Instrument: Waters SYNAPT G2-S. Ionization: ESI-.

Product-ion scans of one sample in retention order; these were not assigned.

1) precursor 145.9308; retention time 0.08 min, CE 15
Major at m/z 52.3272.

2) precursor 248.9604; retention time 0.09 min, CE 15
Major at m/z 112.9866	136.9202	174.9166	180.9120	231.9309	232.8311.

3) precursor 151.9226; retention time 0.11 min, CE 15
Major at m/z 85.7071	120.5429	120.5744	145.9143.

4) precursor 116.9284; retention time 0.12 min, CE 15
Major at m/z 99.9267	100.0315.

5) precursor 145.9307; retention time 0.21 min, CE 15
Major at m/z 107.0502.

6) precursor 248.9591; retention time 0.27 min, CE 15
Major at m/z 132.9030	190.0860.

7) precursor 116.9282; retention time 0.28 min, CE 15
Major at m/z 116.9269.

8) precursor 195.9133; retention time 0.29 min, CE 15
Major at m/z 133.8928	149.9075.

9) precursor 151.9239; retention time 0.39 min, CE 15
Major at m/z 85.4318.

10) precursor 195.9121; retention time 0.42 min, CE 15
Major at m/z 79.9574.

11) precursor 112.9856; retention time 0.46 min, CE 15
Major at m/z 99.9259.

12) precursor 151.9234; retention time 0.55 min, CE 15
Major at m/z 148.9002.

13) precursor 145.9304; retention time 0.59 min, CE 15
Major at m/z 102.9730	140.4717.

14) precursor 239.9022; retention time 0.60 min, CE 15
Major at m/z 86.9751.

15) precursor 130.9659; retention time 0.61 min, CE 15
Major at m/z 79.3993	93.3291	97.9529.

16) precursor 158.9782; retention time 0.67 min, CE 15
Major at m/z 80.4762	142.8892.

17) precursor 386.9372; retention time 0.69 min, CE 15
Minor at m/z 83.0159	96.9606	98.0623	170.9932	174.8841	180.9057	186.9335	198.9076	216.0212	236.8738	238.8900	241.8754	242.8760	242.8829	258.8552	261.8559	261.8735	262.8830	294.8214	302.8469	316.8302	322.0779	322.8330	322.8517.
Major at m/z 78.9601	118.9429	178.8967	220.8956	236.8579	254.8615	255.0971	260.8661	260.8745	260.8841	276.8559	322.8423.

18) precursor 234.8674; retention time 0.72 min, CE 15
Major at m/z 78.9614	92.9304	94.9245	96.9679	102.9495	131.0354	154.9075	161.0441	168.0788	168.1118	176.0546	176.0947	176.8968	179.0565	196.2096.

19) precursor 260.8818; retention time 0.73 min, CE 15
Major at m/z 102.9553	118.9451	127.0487	159.0296	176.9085	177.0277	192.2143	192.8719	193.0544	218.1181	224.8873	242.8853.

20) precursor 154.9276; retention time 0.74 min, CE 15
Major at m/z 78.9577	81.0472	109.0408.

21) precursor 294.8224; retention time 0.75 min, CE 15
Major at m/z 78.9576	92.9272	117.0175	118.9413	124.9897	132.0297	161.0441	168.0800	176.9020	177.0393	180.9351	220.8905	228.0288	239.1129	260.8812.

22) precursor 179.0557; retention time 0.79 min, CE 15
Major at m/z 75.0084	86.0328	89.0233	99.0057	131.0322	143.0319	161.0447	161.0491	179.0538.

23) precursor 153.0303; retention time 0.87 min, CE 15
Major at m/z 50.4460	100.2122	112.0188	131.4393.

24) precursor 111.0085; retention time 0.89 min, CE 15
Major at m/z 111.0075.

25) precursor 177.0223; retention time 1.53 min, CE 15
Minor at m/z 68.8814	72.8762	72.9947	92.0225	95.0145	99.9977	120.0070	121.0395	137.0475	143.9437	148.9671.
Major at m/z 98.9925	110.0362	123.0069	166.0093	166.0136.

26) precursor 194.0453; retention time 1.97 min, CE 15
Minor at m/z 136.0386	138.0268	181.0302.
Major at m/z 137.0229	180.0287.

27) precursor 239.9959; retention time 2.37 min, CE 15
Minor at m/z 84.0456	120.0546	121.0660	128.0346	141.1036	161.0428	165.0556.
Major at m/z 109.0401	119.0497	127.0513	145.0618	160.0401	163.0392	197.1284.

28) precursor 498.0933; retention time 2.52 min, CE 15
Minor at m/z 81.9339	96.9601	110.0263	123.0471	138.0302	154.0628	161.0637	162.0557	182.0359	197.1358	198.0599	221.0273	235.0540	243.0876	256.9407	267.0644	305.0923	307.0965	323.0242	339.1175	345.0741	379.1005	387.2186.
Major at m/z 133.0480	139.0421	145.0601	212.0000	219.0654	233.0130	241.1194	241.1350	299.1144	301.0331	323.0586	325.1300	394.1711.

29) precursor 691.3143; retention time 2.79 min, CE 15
Major at m/z 345.1546	346.1563.

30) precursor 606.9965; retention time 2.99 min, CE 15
Minor at m/z 107.0498	188.0109	398.0053.
Major at m/z 187.0067	397.0013.

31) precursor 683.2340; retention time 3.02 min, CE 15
Minor at m/z 107.0499	188.0103.
Major at m/z 187.0067.

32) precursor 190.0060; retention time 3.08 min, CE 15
Minor at m/z 108.0526	109.0550	121.0297	149.0230.
Major at m/z 107.0502.

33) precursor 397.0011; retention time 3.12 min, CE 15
Minor at m/z 85.0296	108.0558	203.0680	383.1289.
Major at m/z 107.0505	187.0062	188.0094	221.0784.

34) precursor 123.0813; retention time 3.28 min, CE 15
Major at m/z 123.0460.

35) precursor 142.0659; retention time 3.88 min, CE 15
Major at m/z 142.0675.

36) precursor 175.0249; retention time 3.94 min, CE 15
Major at m/z 58.4214.

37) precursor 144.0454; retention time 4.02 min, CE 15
Major at m/z 117.0566	144.0462.

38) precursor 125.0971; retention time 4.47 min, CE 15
Major at m/z 84.9372.

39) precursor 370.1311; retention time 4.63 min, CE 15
Minor at m/z 99.9277	100.9377	106.9801	109.9697	111.9512	113.0239	114.9337	115.9452	116.9290	124.0067	135.0447	136.0491	144.9361	149.0598	150.0654	164.9375	166.0298	171.1642	178.9702	201.9965	204.0568	211.1362	221.0712	229.0154	231.0283	265.0657	266.2787	282.0157	290.8043	307.0768	308.0622.
Major at m/z 100.9338	220.0637	370.1306.

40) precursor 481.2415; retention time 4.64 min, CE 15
Minor at m/z 71.0134	89.9611	124.9336	135.0295	150.0661	165.0581	189.0522	191.8992	207.1463	210.9978	213.0024	213.1964	243.1043	250.1215	254.8129	263.9502	283.0811	288.0859	307.1479	308.1281	347.1551	390.0520	407.0876	412.1655	412.2070	414.1465	440.0609.
Major at m/z 113.0240	116.9302	166.0280	309.1292	345.1529	346.1564	367.1345	413.1368	481.2429.
